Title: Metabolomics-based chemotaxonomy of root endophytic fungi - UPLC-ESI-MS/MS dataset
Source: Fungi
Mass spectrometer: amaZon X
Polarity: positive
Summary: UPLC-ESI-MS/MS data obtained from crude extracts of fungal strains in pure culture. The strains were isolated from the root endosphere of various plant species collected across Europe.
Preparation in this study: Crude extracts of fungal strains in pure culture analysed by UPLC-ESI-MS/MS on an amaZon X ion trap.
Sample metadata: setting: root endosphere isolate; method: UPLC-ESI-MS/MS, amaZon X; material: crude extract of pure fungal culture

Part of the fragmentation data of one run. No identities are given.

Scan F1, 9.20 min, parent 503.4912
(485.0761 10000)
(299.0774 7104)
(348.9921 6279)
(466.9653 3313)
(486.0680 2440)
(400.9073 2031)
(398.9919 1858)
(355.1103 1490)
(418.9255 1375)
(484.1153 1362)
(482.9352 1346)
(448.9530 1322)
(467.1688 1268)
(358.9720 1008)
(467.9993 981)
(365.0160 909)
(482.3661 901)
(441.1476 892)

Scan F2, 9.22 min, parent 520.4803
(502.1803 10000)
(503.1911 2483)
(183.9737 2189)

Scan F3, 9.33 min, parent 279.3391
(208.0249 10000)
(180.9602 5513)
(191.1420 4824)
(149.0126 4351)
(176.9774 3164)
(121.0589 3135)
(145.1733 2847)
(208.9359 2559)
(167.0396 2500)
(173.1180 2051)
(131.0875 1930)
(108.9360 1858)
(135.0448 1771)
(204.9367 1565)
(147.0402 1556)
(158.0489 1526)
(207.0045 1276)
(111.0756 1174)

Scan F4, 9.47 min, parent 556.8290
(279.0510 10000)
(511.0903 3689)
(425.0233 3462)
(539.2477 2886)
(540.2848 2683)
(465.1156 2440)
(366.2093 2252)
(465.9281 2203)
(404.9280 1969)
(428.8030 1871)
(409.9592 1870)
(391.8036 1798)
(499.0220 1625)
(510.1472 1439)
(538.2545 1415)
(210.0531 1370)
(515.1150 1302)
(220.0841 1223)

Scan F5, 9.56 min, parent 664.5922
(647.3231 10000)
(648.3174 3257)
(607.3428 1967)
(277.0414 1812)
(535.1550 967)
(603.3103 947)
(559.2310 808)
(552.2143 756)
(608.3221 724)
(321.0654 684)
(551.2750 621)
(322.1285 520)
(278.0736 510)
(427.0809 349)
(609.4120 347)
(629.0043 340)
(254.9854 339)
(335.9575 337)

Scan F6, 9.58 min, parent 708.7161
(691.3464 10000)
(690.3242 4285)
(692.3789 3147)
(564.1412 2441)
(672.3386 1116)
(545.9890 1046)
(582.1511 856)
(647.1711 697)
(321.0704 672)
(518.1156 627)
(277.0100 594)
(565.0900 587)
(590.2188 515)
(603.1176 505)
(583.0724 486)
(690.8726 484)
(546.2267 459)
(364.3037 453)

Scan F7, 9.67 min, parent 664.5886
(607.3918 10000)
(647.1559 7212)
(647.3896 7129)
(648.3584 5615)
(552.2192 4768)
(551.2314 4739)
(608.2527 3684)
(438.9588 2261)
(495.0870 2252)
(646.3521 2107)
(603.3477 1819)
(535.1599 1656)
(606.6783 1597)
(495.4328 1422)
(608.0544 1418)
(466.1157 1361)
(543.3229 1339)
(278.0848 1299)

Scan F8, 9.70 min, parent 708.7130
(690.2968 10000)
(564.1732 5288)
(691.3054 3984)
(672.3392 1914)
(565.1904 1733)
(546.2526 1693)
(692.2940 1337)
(673.2141 1294)
(590.2190 1008)
(547.1580 804)
(633.2949 600)
(689.6864 535)
(496.1246 530)
(548.1658 520)
(650.2188 519)
(478.0111 515)
(552.0465 471)
(521.0222 456)

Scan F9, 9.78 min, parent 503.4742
(467.0415 10000)
(485.1689 9668)
(484.9220 7974)
(383.9906 6348)
(401.1402 5791)
(401.9901 5034)
(486.1814 4448)
(468.0618 3574)
(448.9845 2517)
(483.2405 2382)
(299.1126 2006)
(417.8969 1654)
(364.9281 1627)
(487.6584 1566)
(450.0550 1559)
(441.1538 1248)
(179.9281 1111)
(382.9814 970)

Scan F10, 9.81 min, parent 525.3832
(443.1066 10000)
(490.0557 3535)
(482.2462 2556)
(507.1471 2500)
(505.0947 2384)
(425.0692 2363)
(468.9368 1888)
(463.1785 1750)
(313.0843 1727)
(488.8965 1545)
(505.5557 1519)
(266.0840 1508)
(327.0845 1469)
(253.9590 1382)
(372.7716 1257)
(441.8968 1218)
(370.9188 963)
(424.0512 776)

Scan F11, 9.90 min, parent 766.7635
(748.3268 10000)
(749.3419 3438)
(730.2965 3010)
(682.2022 1558)
(665.2994 1292)
(750.2804 1165)
(648.2542 900)
(731.3586 778)
(664.2717 776)
(536.1337 718)
(683.1882 599)
(610.1794 518)
(518.1097 500)
(746.2625 467)
(580.2588 454)
(674.2717 431)
(747.3046 411)
(461.9886 405)

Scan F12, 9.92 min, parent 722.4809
(704.3378 10000)
(705.2863 3708)
(688.2411 1598)
(604.3925 1186)
(686.3531 1135)
(398.0664 1122)
(702.2655 1119)
(705.4219 929)
(675.7104 925)
(638.2390 900)
(675.0218 822)
(690.3041 667)
(437.9282 660)
(524.2092 587)
(646.2723 557)
(300.8412 552)
(407.8359 535)
(605.2476 535)

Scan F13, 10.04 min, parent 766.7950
(749.5133 10000)
(750.4451 4106)
(748.3511 2920)
(291.0862 1506)
(746.3431 1339)
(335.1516 1261)
(299.1680 979)
(386.8734 682)
(333.0217 673)
(529.2068 601)
(353.0379 597)
(719.0168 556)
(358.9587 555)
(334.8809 548)
(705.3323 539)
(747.3530 516)
(422.9004 493)
(345.9594 492)

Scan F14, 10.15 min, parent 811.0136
(793.4725 10000)
(794.4014 3450)
(291.0823 2153)
(335.0819 974)
(705.3632 811)
(299.0477 597)
(397.0223 562)
(247.1113 557)
(749.4803 485)
(667.3536 406)
(309.0118 368)
(792.5469 364)
(336.1237 332)
(292.0430 330)
(317.0835 328)
(441.0198 327)
(353.0590 315)
(361.0936 299)

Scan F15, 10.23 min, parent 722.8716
(705.3674 10000)
(706.3439 1799)
(291.1199 1423)
(334.9744 787)
(661.4166 546)
(352.9987 535)
(579.0486 385)
(617.3843 380)
(298.9457 340)
(246.9937 329)
(218.9487 326)
(386.7769 238)
(661.0467 237)
(704.3419 235)
(308.8262 234)
(485.0262 230)
(580.1923 227)
(579.2045 224)

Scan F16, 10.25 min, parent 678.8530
(661.3403 10000)
(291.0580 1792)
(662.2682 1545)
(535.0936 654)
(573.3163 574)
(334.8295 482)
(292.0781 428)
(335.0448 387)
(617.4407 371)
(529.1260 361)
(247.1122 330)
(661.9250 316)
(279.0260 300)
(662.3981 268)
(322.9901 249)
(309.0383 233)
(317.0320 231)
(264.9010 205)

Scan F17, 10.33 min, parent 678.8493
(661.3387 10000)
(662.3461 2074)
(291.0562 1423)
(335.0115 848)
(573.2896 693)
(535.1807 624)
(397.0157 528)
(617.3536 441)
(660.5154 436)
(534.8568 377)
(247.1107 317)
(292.0707 276)
(264.9270 252)
(289.1274 241)
(299.0003 218)
(469.1584 216)
(343.0555 215)
(617.1496 214)

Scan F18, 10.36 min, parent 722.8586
(705.3633 10000)
(706.2758 1742)
(291.0767 1499)
(335.0374 875)
(425.1463 659)
(661.3067 606)
(706.4749 600)
(617.3314 520)
(704.4731 481)
(579.1805 431)
(298.9990 399)
(264.9755 378)
(308.9342 368)
(292.1544 313)
(317.0260 287)
(397.0089 284)
(254.8472 274)
(352.8961 257)

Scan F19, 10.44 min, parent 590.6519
(573.2713 10000)
(574.2106 1442)
(291.0648 1332)
(446.9969 693)
(335.0739 511)
(572.7085 480)
(177.0039 387)
(485.1840 283)
(220.9538 258)

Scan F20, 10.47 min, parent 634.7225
(617.2929 10000)
(618.2897 1810)
(291.0983 1010)
(335.0999 504)
(615.2430 451)
(575.1534 354)
(334.8372 332)
(550.0697 311)
(336.0209 303)
(299.0540 291)
(491.0415 290)
(573.2955 260)
(248.0638 220)
(256.0429 206)
(317.0627 205)
(292.0948 201)

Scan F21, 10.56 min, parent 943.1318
(914.6877 10000)
(915.6637 4360)
(916.6791 1168)
(702.4872 1035)
(801.5184 778)
(802.4299 753)
(912.6457 692)
(815.5462 677)
(857.7035 662)
(829.5428 612)
(802.6320 530)
(532.2377 494)
(490.2762 493)
(842.5789 434)
(744.5786 429)
(941.5844 411)
(923.4865 406)
(631.2330 399)

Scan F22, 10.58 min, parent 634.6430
(617.3408 10000)
(618.3528 4885)
(616.1779 3684)
(292.0762 2181)
(218.9450 2095)
(424.9560 1957)
(490.9771 1858)
(517.0776 1729)
(481.8656 1665)
(589.3802 1569)
(211.9599 1516)
(335.0290 1438)
(291.0215 1418)
(376.7249 1390)
(298.8034 1240)
(236.8972 1227)
(331.0529 1198)
(604.2095 1137)

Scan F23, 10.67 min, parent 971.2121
(942.7197 10000)
(943.6300 4795)
(829.6186 2498)
(830.6434 1628)
(772.4966 1448)
(944.6451 1367)
(885.6284 1281)
(716.5251 908)
(952.7118 749)
(857.6662 707)
(773.5037 694)
(856.6221 615)
(839.6184 533)
(886.6650 488)
(717.5043 448)
(926.7369 432)
(659.4850 327)
(953.7511 318)

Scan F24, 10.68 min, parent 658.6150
(640.3134 10000)
(584.2963 5439)
(641.3028 2947)
(585.2822 1517)
(638.3185 1120)
(639.2228 499)
(567.3604 471)
(285.1638 367)
(281.9400 351)
(582.1452 312)
(642.0112 261)
(640.8327 257)
(566.2298 232)
(610.4311 226)
(639.6754 220)
(565.8976 204)

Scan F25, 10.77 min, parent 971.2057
(942.7280 10000)
(943.6991 4692)
(829.6146 2032)
(772.5413 1395)
(944.6676 1335)
(830.5959 1322)
(857.6158 1141)
(885.6204 1039)
(952.6757 874)
(716.5033 618)
(773.5161 590)
(843.6601 554)
(839.6310 521)
(856.5987 443)
(717.5385 430)
(603.4191 349)
(926.6813 346)
(858.5897 331)

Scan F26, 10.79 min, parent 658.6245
(641.1905 10000)
(458.9539 8320)
(642.2220 6787)
(638.2870 3533)
(640.2321 3374)
(612.0812 3372)
(635.6878 3276)
(641.4144 3096)
(639.4033 2537)
(372.0222 2234)
(586.2408 1958)
(584.1815 1923)
(314.8944 1920)
(451.0843 1882)
(411.8969 1686)
(583.2717 1637)
(443.1477 1526)
(265.0532 1508)

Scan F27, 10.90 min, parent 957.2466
(928.6999 10000)
(929.6459 4028)
(815.5946 1300)
(871.6042 1279)
(930.6498 1218)
(816.5844 1075)
(758.5573 762)
(843.5724 585)
(716.5144 569)
(938.6964 561)
(759.5849 445)
(829.5837 423)
(856.6419 389)
(702.4847 342)
(603.3876 341)
(842.6298 341)
(717.4870 310)
(872.6066 291)

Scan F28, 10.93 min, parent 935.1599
(821.5164 10000)
(609.3315 7715)
(835.6016 6450)
(906.6397 4128)
(822.5261 3892)
(836.5586 3599)
(722.4626 3247)
(326.1135 2272)
(496.2134 1835)
(552.2659 1829)
(439.1506 1818)
(907.6758 1505)
(610.3212 1307)
(694.4869 1164)
(764.5264 1107)
(723.4874 938)
(623.3408 668)
(651.4229 662)

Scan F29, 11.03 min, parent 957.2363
(928.6901 10000)
(929.6732 5347)
(815.6045 1608)
(930.6872 1431)
(816.5519 1066)
(871.6640 919)
(938.6379 640)
(758.5248 631)
(843.5921 563)
(842.6116 457)
(912.7485 423)
(702.4155 398)
(829.5653 386)
(716.5032 377)
(926.8121 374)
(546.2709 368)
(856.6676 358)
(927.7394 343)

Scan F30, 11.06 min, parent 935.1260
(821.5219 10000)
(609.3052 4868)
(822.5120 4653)
(835.5764 3811)
(906.6144 3452)
(552.2426 1638)
(496.1359 1547)
(722.5387 1436)
(595.2847 1422)
(723.4739 1232)
(610.2852 976)
(836.6702 868)
(708.4717 867)
(694.4633 842)
(326.0164 830)
(396.9721 696)
(623.3349 693)
(340.0869 692)

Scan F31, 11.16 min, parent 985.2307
(956.7520 10000)
(957.7050 4580)
(843.6661 2313)
(786.5583 1482)
(958.7053 1472)
(844.6265 1411)
(899.6223 1094)
(730.5323 967)
(871.6100 941)
(966.7211 663)
(731.5135 623)
(853.6077 618)
(787.5071 557)
(870.6425 472)
(617.3859 430)
(900.7051 421)
(845.6854 349)
(967.6685 324)

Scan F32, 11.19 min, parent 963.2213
(849.5904 10000)
(850.5784 4292)
(736.5159 2661)
(623.3951 2576)
(679.4668 1654)
(566.3105 1467)
(792.5466 1199)
(737.5115 1164)
(510.2233 1023)
(567.3514 662)
(624.3701 592)
(944.6516 569)
(453.1640 535)
(793.5582 511)
(511.2705 413)
(680.5556 388)
(595.4013 359)
(934.6555 334)

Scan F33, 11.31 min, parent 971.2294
(942.7498 10000)
(943.6768 4797)
(829.6465 1803)
(944.6510 1306)
(885.6734 975)
(830.6321 906)
(857.5945 822)
(772.5154 620)
(716.5228 558)
(952.7444 435)
(730.5430 375)
(717.5018 367)
(856.6655 347)
(773.5618 333)
(843.6198 325)
(659.5154 302)
(926.6528 288)
(617.4401 283)

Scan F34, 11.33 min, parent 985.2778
(956.7653 10000)
(957.6948 4412)
(843.6382 2115)
(958.7406 2113)
(844.6318 1593)
(871.5804 828)
(966.6880 813)
(899.6059 734)
(857.6703 720)
(786.6058 649)
(787.5278 604)
(870.6714 571)
(772.5699 507)
(845.7018 501)
(940.7170 442)
(673.4901 391)
(858.5590 366)
(775.5527 363)

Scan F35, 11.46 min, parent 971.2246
(942.7188 10000)
(943.6743 4946)
(829.6055 1501)
(944.6731 1334)
(885.6675 1011)
(857.6068 839)
(772.5137 839)
(830.6294 834)
(952.7424 687)
(716.5251 559)
(831.6634 523)
(839.5731 515)
(730.5120 502)
(773.5503 486)
(717.4904 408)
(886.6483 357)
(856.6822 316)
(787.4214 292)

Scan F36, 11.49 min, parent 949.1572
(835.5722 10000)
(836.6001 3684)
(623.3289 2830)
(609.3775 2522)
(920.7117 2361)
(849.6173 2194)
(510.2614 1508)
(736.5143 1331)
(496.2030 1229)
(340.0702 1213)
(722.3961 1011)
(921.6797 936)
(397.0654 924)
(850.6279 908)
(778.5704 871)
(610.2943 799)
(552.2395 712)
(624.3641 622)

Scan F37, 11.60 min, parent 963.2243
(849.6307 10000)
(850.5563 4353)
(623.3873 2947)
(934.6957 1857)
(736.5050 1619)
(935.6993 1158)
(624.4055 1110)
(354.1484 915)
(340.1245 876)
(510.2343 871)
(566.3179 845)
(863.5938 782)
(637.3941 641)
(453.1890 598)
(737.4283 562)
(792.6229 523)
(609.3882 496)
(750.5641 467)

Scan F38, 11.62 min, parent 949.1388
(835.5928 10000)
(623.3734 3979)
(836.5455 3467)
(920.6728 3425)
(849.6040 3401)
(609.4252 1775)
(736.5474 1652)
(850.5999 1461)
(340.1487 1292)
(921.6501 1149)
(510.2165 1119)
(624.3621 1112)
(778.5427 945)
(326.1092 941)
(496.1943 898)
(722.4898 840)
(737.4082 727)
(453.2009 703)

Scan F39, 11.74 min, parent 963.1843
(849.6092 10000)
(850.5696 3970)
(623.3627 3428)
(934.6891 2014)
(340.1107 1851)
(736.4593 1592)
(510.2133 1420)
(637.4248 1353)
(863.6635 979)
(453.1469 913)
(624.3555 728)
(935.6605 699)
(792.5513 668)
(737.4445 630)
(566.3179 581)
(708.4293 573)
(750.6116 467)
(864.7048 442)

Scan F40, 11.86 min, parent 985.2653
(956.7653 10000)
(957.6875 5117)
(843.6381 1990)
(958.6874 1492)
(844.6204 986)
(786.5790 845)
(730.5774 735)
(899.6962 724)
(871.6424 704)
(966.7122 668)
(787.5806 530)
(870.6797 525)
(673.4828 378)
(560.2751 341)
(731.5013 326)
(900.7870 323)
(853.5914 314)
(967.7814 293)

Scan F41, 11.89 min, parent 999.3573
(970.8000 10000)
(971.7336 4924)
(857.6823 2273)
(972.6948 1624)
(744.5411 1066)
(858.6486 1027)
(800.6285 881)
(885.6598 773)
(913.6720 735)
(745.5228 587)
(884.7020 577)
(980.7874 564)
(801.5980 481)
(730.5350 411)
(899.6204 378)
(886.6703 377)
(574.3835 357)
(914.7531 324)

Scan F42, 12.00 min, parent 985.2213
(956.7483 10000)
(957.7121 4707)
(843.6421 1823)
(958.7188 1525)
(899.6782 876)
(786.5594 859)
(844.6133 831)
(730.4689 608)
(673.4516 488)
(870.5942 455)
(617.4166 443)
(871.5798 443)
(787.6207 439)
(966.7069 410)
(940.6498 301)
(744.5329 290)
(560.3145 286)
(731.5441 280)

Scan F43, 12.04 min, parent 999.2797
(970.7318 10000)
(971.7613 6001)
(857.6071 1943)
(972.7501 1750)
(858.6197 843)
(800.5807 832)
(884.7783 759)
(744.5032 668)
(913.7822 604)
(859.7644 572)
(885.6321 564)
(801.5528 533)
(980.6636 509)
(981.7601 507)
(745.4758 462)
(631.3809 454)
(789.5714 438)
(574.3679 419)

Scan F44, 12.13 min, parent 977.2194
(863.6130 10000)
(864.6135 5620)
(637.3877 3628)
(948.7084 2002)
(354.0926 1957)
(623.3546 1385)
(750.4320 1356)
(580.3342 1221)
(510.2020 1108)
(949.6726 1077)
(722.4774 845)
(638.3403 743)
(467.1970 611)
(355.0292 579)
(524.3198 406)
(581.3152 397)
(806.5812 344)
(693.3386 326)

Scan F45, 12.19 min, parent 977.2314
(863.6125 10000)
(864.5657 5469)
(637.3997 2852)
(750.5240 2061)
(948.6816 1816)
(354.1180 1812)
(623.4084 1434)
(638.4269 1094)
(949.7486 1053)
(510.2555 998)
(580.3389 851)
(467.2137 789)
(751.5208 704)
(722.5760 553)
(806.5828 539)
(397.1085 504)
(355.1088 491)
(624.4350 432)

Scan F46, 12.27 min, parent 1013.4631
(984.8105 10000)
(985.7214 5532)
(871.6660 1965)
(986.7172 1913)
(872.6583 1083)
(899.6816 778)
(927.7216 771)
(814.6434 643)
(913.6699 599)
(898.6781 536)
(744.4790 534)
(815.6077 464)
(745.5668 439)
(758.5703 438)
(968.7772 416)
(994.7500 402)
(800.5292 388)
(804.5805 359)

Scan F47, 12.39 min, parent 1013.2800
(984.7678 10000)
(985.7350 4680)
(986.7090 2098)
(871.7149 1906)
(872.6508 808)
(913.7088 802)
(899.7299 693)
(800.5407 607)
(914.6875 506)
(744.6010 501)
(758.5666 497)
(759.5743 438)
(574.3038 390)
(898.6885 378)
(927.7985 378)
(968.7850 335)
(745.5714 326)
(687.4521 322)

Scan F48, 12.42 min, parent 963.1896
(849.6187 10000)
(850.5969 4932)
(623.3734 4028)
(736.5056 1545)
(934.6926 1532)
(354.0734 1427)
(637.3940 1227)
(566.3152 947)
(453.1514 852)
(935.6822 837)
(609.3390 797)
(792.5576 664)
(524.3010 589)
(864.6372 501)
(863.6167 499)
(510.2348 485)
(624.2272 334)
(284.0797 318)

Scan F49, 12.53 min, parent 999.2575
(970.7769 10000)
(971.7157 4509)
(857.6476 1780)
(972.7271 1289)
(744.5334 870)
(913.6935 847)
(858.6729 833)
(884.6425 759)
(800.5710 718)
(885.5892 472)
(914.7359 420)
(745.5610 420)
(801.5605 365)
(980.7043 349)
(954.7402 345)
(687.5269 285)
(730.5540 270)
(789.5621 270)

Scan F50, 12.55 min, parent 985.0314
(956.7202 10000)
(957.7379 4878)
(843.6060 1351)
(958.7248 1235)
(730.4910 999)
(844.6602 792)
(786.5686 732)
(899.6627 731)
(954.8327 568)
(966.6843 541)
(955.8358 481)
(870.6497 476)
(731.4973 454)
(871.6292 443)
(787.4896 382)
(900.7346 359)
(673.4193 309)
(560.3235 278)

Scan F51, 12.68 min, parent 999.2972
(970.7834 10000)
(971.7368 4731)
(857.6232 1595)
(972.7058 1379)
(858.6308 806)
(800.5733 767)
(913.6757 694)
(884.6818 670)
(744.5472 670)
(801.5553 645)
(885.6089 619)
(980.7266 580)
(745.5242 449)
(789.5637 371)
(617.4020 333)
(730.5201 282)
(731.4764 261)
(687.5574 256)

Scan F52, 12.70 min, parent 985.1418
(956.7399 10000)
(957.7373 5610)
(958.7491 1376)
(843.6325 1345)
(844.6754 1095)
(870.6700 835)
(899.6887 753)
(731.5353 687)
(786.5329 656)
(871.6939 598)
(730.5260 555)
(966.6929 470)
(560.3008 450)
(744.5182 370)
(775.5963 334)
(940.7574 330)
(787.5424 307)
(885.6154 282)

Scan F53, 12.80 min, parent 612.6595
(539.3787 10000)
(257.0011 9209)
(427.0950 8032)
(300.9589 6396)
(592.2087 3970)
(189.0140 3896)
(371.0695 3811)
(594.6106 3230)
(595.2495 2925)
(516.2406 2920)
(565.2162 2546)
(256.7792 2539)
(576.3970 2512)
(533.1512 2505)
(567.2610 2350)
(274.9616 2303)
(531.0873 2239)
(483.1199 2238)

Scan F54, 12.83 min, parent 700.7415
(682.6230 10000)
(683.5857 3760)
(664.6320 1235)
(665.6185 1191)
(429.0942 641)
(654.3434 429)
(400.1025 335)
(282.2633 299)
(646.5294 286)
(680.6930 284)
(617.2219 262)
(445.0497 239)
(663.2874 236)
(636.3367 223)
(569.3392 219)
(681.3453 213)
(628.5851 212)
(644.3342 211)

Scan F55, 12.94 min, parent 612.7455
(283.1355 10000)
(255.0790 5918)
(437.0557 4075)
(594.6164 3660)
(377.0083 3010)
(281.7415 2338)
(593.3185 2300)
(550.1782 2281)
(331.0215 2113)
(512.4030 1851)
(394.1710 1848)
(565.1738 1737)
(354.1152 1625)
(572.0841 1558)
(595.4455 1545)
(396.9907 1544)
(344.0219 1447)
(199.9592 1362)

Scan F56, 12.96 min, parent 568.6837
(551.2649 10000)
(521.1486 5200)
(401.4910 4478)
(301.0584 4216)
(326.2914 2898)
(377.7969 2583)
(338.1586 2480)
(503.7115 2377)
(548.2424 2343)
(508.9087 2097)
(383.1172 2089)
(522.2034 1951)
(221.1485 1930)
(552.3665 1846)
(250.2404 1816)
(309.9933 1802)
(212.9705 1753)
(300.2405 1711)

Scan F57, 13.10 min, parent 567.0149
(387.0557 10000)
(341.1620 6626)
(388.0480 2852)
(342.1451 1212)
(509.1094 757)
(507.1324 664)
(415.0641 626)
(359.1341 481)
(417.0105 443)
(343.1425 374)
(489.0948 343)
(386.1255 300)
(433.1080 245)
(359.6672 242)

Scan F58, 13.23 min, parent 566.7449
(387.0706 10000)
(341.1867 7056)
(388.0314 3225)
(386.0873 1847)
(507.0388 999)
(342.1646 987)
(521.2402 948)
(509.0894 816)
(343.1567 747)
(414.9565 687)
(489.0871 686)
(504.1713 611)
(547.2177 547)
(522.1128 540)
(468.7433 532)
(394.8581 523)
(551.1489 460)
(220.9631 425)

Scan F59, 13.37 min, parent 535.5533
(289.0178 10000)
(268.9949 5557)
(269.9619 2028)
(518.0878 1780)
(516.2402 1710)
(257.0533 1534)
(320.9084 1384)
(286.9651 1373)
(346.9595 1366)
(309.0415 1315)
(478.1466 1204)
(492.0844 1152)
(284.9283 1081)
(473.0844 892)
(510.0532 876)
(495.1153 842)
(381.1163 755)
(358.9280 694)

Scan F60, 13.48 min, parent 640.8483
(283.1185 10000)
(593.2203 1674)
(284.0581 1091)
(621.2420 858)
(623.5243 845)
(622.3104 819)
(358.1603 685)
(444.0221 654)
(439.1659 630)
(304.9286 514)
(638.5309 461)
(489.1905 459)
(578.2352 447)
(284.2961 436)
(620.5544 419)
(368.9294 392)
(360.9282 381)
(598.5258 375)
